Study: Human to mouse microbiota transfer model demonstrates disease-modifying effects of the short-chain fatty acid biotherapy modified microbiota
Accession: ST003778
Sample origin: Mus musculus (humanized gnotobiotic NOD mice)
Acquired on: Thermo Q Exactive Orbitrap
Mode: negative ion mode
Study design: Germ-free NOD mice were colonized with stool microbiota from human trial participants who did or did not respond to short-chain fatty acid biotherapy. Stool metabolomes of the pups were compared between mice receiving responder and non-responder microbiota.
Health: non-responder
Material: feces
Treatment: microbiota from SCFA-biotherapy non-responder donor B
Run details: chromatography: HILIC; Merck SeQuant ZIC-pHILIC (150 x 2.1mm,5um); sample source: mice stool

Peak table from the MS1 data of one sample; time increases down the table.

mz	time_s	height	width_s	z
334.1286	314	5.6e5	15	-
397.1128	314	5.2e5	25	-
235.1084	314	3.9e5	27	-
369.1180	314	3.9e5	29	-
185.0817	314	3.6e5	14	-
342.1167	314	3.3e5	7	-
229.1442	315	1.4e6	30	-
250.0718	315	1.4e6	76	-
293.1508	315	1.2e6	26	-
281.0665	315	1.1e6	23	-
480.3136	315	8.0e5	43	-
260.1136	315	5.6e5	77	-
329.1044	315	4.3e5	9	-
305.1057	315	3.7e5	16	-
207.0665	315	3.7e5	70	-
383.0972	315	3.2e5	68	-
394.1496	315	3.2e5	16	-
249.0418	315	3.1e5	29	-
293.0667	316	1.6e6	31	-
311.0771	316	1.5e6	34	-
209.0820	316	1.3e6	34	-
195.0296	316	1.0e6	23	-
210.0770	316	1.0e6	91	-
349.0926	316	7.3e5	27	-
302.1720	316	6.4e5	36	-
266.0665	316	5.6e5	75	-
272.1609	316	4.9e5	22	-
490.3610	316	4.5e5	67	-
258.0832	316	4.0e5	32	-
321.0614	316	3.4e5	24	-
215.1290	316	3.4e5	8	-
305.0868	316	3.0e5	12	-
256.0647	317	2.1e6	25	-
235.0612	317	7.2e5	79	-
355.1026	317	6.5e5	34	-
340.1391	317	4.4e5	13	-
96.9696	317	3.5e5	40	-
186.1134	317	3.3e5	27	-
396.1289	317	4.3e5	32	-
231.0872	317	3.0e5	35	-
